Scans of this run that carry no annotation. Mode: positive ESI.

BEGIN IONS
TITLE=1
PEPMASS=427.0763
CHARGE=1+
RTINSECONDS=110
158.996 8
170.997 13
177.007 4
189.007 14
201.007 15
219.018 13
237.028 11
243.018 18
261.028 100
265.023 13
273.027 8
279.039 62
283.035 5
291.011 4
291.038 21
306.992 6
321.050 49
333.050 9
351.059 6
381.073 5
399.081 9
427.076 20
END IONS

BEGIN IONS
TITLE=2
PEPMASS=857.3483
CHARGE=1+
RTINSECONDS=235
147.018 3
172.092 3
323.116 15
349.858 3
364.148 4
365.130 7
425.148 100
471.152 28
501.323 4
721.805 4
733.868 5
735.463 4
747.114 6
761.100 4
767.400 4
809.567 4
END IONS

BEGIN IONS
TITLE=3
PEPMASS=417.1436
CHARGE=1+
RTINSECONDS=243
95.998 4
158.996 6
205.002 8
223.010 5
265.022 9
265.706 5
336.390 6
389.149 76
407.158 10
417.143 100
END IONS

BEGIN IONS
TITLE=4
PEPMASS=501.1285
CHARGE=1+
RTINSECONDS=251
65.055 3
77.102 3
97.914 3
237.029 7
243.289 4
315.113 4
323.080 100
341.091 63
366.253 4
455.121 21
473.135 16
501.128 13
END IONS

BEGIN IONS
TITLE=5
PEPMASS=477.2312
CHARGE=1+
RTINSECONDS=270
132.013 4
180.107 5
219.876 4
301.071 66
309.745 5
336.381 11
457.219 6
477.231 100
END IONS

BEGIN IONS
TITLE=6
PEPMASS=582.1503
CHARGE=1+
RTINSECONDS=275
113.044 4
146.933 4
158.997 9
177.007 10
185.013 7
201.008 6
219.019 11
235.071 6
243.019 9
261.029 6
283.051 11
307.048 6
337.063 8
409.081 7
433.080 5
451.091 8
469.103 11
522.967 4
541.122 46
546.351 4
559.133 100
582.154 6
END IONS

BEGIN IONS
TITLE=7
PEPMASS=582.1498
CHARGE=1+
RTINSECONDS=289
158.997 11
177.007 8
185.013 7
203.023 5
219.018 6
243.018 9
261.028 6
283.050 8
301.060 4
325.061 5
333.048 4
336.347 3
351.059 3
355.069 6
377.280 3
409.081 7
433.080 5
451.091 13
469.100 12
541.123 48
559.134 100
582.146 8
END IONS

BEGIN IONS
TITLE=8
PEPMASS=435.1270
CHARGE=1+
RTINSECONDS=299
64.884 4
176.049 5
267.084 7
336.325 11
336.363 10
425.736 5
435.126 100
END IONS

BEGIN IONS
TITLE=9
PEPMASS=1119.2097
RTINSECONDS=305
163.039 12
193.017 3
211.028 9
237.008 7
255.018 13
327.055 7
353.034 6
355.051 8
371.043 16
373.063 6
381.031 6
389.055 14
399.038 87
417.049 100
435.061 10
440.065 7
459.100 6
561.073 4
579.083 37
597.095 9
759.128 6
985.175 3
END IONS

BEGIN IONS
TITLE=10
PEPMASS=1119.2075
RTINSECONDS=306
163.039 17
211.026 7
237.008 7
255.018 11
327.055 3
353.032 3
355.049 8
371.043 12
373.061 4
381.028 10
389.054 12
399.038 85
417.049 100
435.061 6
440.066 5
459.094 3
551.087 4
579.080 38
597.095 8
745.749 3
759.121 7
995.123 5
END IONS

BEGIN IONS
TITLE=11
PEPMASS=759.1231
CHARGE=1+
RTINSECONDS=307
163.039 19
193.018 8
211.028 26
229.037 7
237.007 30
255.017 31
273.027 11
327.053 11
337.037 5
345.067 6
353.034 12
355.048 16
371.043 25
373.062 8
381.027 18
389.054 18
399.039 100
417.049 95
435.063 5
440.066 8
459.095 5
579.081 7
END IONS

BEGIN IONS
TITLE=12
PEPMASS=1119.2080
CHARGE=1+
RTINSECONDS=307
125.908 3
163.039 10
211.028 15
237.007 11
255.017 10
327.053 5
353.032 4
355.049 8
371.045 16
373.060 8
381.029 17
389.055 11
399.039 100
417.049 91
435.061 7
440.066 9
481.057 4
543.816 4
551.081 4
579.079 29
597.091 5
911.079 4
END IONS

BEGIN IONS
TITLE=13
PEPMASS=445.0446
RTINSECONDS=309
151.928 27
163.040 88
237.008 84
255.020 78
273.030 57
333.081 57
371.048 46
389.056 45
399.040 100
417.051 95
END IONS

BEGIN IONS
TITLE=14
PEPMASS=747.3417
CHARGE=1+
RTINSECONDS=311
99.089 7
110.044 6
234.814 7
336.286 13
336.322 16
585.293 9
745.758 11
747.341 100
END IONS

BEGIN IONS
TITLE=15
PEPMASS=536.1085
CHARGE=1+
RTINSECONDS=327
219.018 9
237.028 8
247.029 11
265.039 17
283.049 100
301.060 36
307.048 43
325.058 40
336.338 10
336.374 11
337.056 8
339.077 10
349.058 16
379.071 9
391.070 30
409.081 78
427.091 33
433.081 20
445.102 18
450.110 9
469.102 12
513.091 9
END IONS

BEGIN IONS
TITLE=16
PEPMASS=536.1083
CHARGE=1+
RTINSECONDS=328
158.997 6
219.017 13
247.027 12
265.038 16
283.049 100
301.059 30
307.049 36
321.065 9
325.059 49
337.060 7
339.076 9
349.059 17
361.061 9
367.070 10
379.071 8
391.070 26
409.080 74
427.091 34
433.080 26
445.100 20
469.100 13
513.094 13
END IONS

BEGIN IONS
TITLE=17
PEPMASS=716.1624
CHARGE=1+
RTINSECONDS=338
51.921 2
70.104 2
131.989 2
163.039 100
178.050 5
356.079 3
374.090 6
392.099 16
554.129 12
END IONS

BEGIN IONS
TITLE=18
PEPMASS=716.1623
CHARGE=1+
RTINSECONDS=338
55.909 2
134.970 3
163.039 100
178.050 8
189.001 3
285.064 6
346.093 4
374.087 7
392.098 13
554.129 17
658.779 3
680.764 3
END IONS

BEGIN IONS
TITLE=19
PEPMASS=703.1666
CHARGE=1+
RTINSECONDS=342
75.045 10
135.044 100
163.039 50
191.070 8
197.922 7
277.072 7
361.148 6
393.097 19
413.059 7
421.093 11
459.070 40
463.101 47
495.128 61
509.102 13
601.134 19
671.136 21
703.167 63
END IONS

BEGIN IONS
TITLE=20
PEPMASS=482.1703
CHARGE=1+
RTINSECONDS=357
355.142 11
373.153 100
391.165 5
396.168 7
397.154 7
415.163 54
438.184 3
441.143 27
459.155 10
END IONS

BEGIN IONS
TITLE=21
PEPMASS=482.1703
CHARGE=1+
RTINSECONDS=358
95.909 2
151.971 3
336.402 5
355.144 6
373.154 100
391.165 3
397.153 5
415.163 46
438.184 3
441.144 26
459.153 4
459.445 3
END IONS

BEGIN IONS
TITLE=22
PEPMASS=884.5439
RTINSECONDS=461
473.197 3
474.206 4
506.233 3
517.225 2
530.230 3
533.218 19
534.226 11
545.218 32
546.221 4
547.235 17
548.236 6
562.257 6
574.219 4
594.279 2
605.240 34
606.246 30
607.255 15
608.258 8
852.517 6
856.545 2
866.526 2
884.544 100
END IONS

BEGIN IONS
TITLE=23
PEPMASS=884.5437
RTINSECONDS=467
473.196 2
474.205 3
506.230 3
517.225 3
530.230 2
533.217 18
534.224 10
545.219 33
546.222 4
547.234 16
548.237 7
562.257 7
573.213 2
574.220 4
593.274 2
605.240 32
606.246 30
607.254 13
608.257 9
852.520 7
866.530 2
884.544 100
END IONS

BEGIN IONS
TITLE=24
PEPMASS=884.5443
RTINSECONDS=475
473.197 3
474.205 4
506.229 2
517.222 2
530.229 3
533.217 16
534.225 8
545.218 32
546.223 3
547.234 14
548.237 5
562.258 7
573.212 1
574.221 4
594.279 2
605.239 35
606.246 29
607.254 8
608.259 6
852.517 6
866.534 2
884.544 100
END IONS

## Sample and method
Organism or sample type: Tetradenia riparia
Acquired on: Orbitrap Fusion
Setting: botanical garden, adult live plants
Material: leaf
Study: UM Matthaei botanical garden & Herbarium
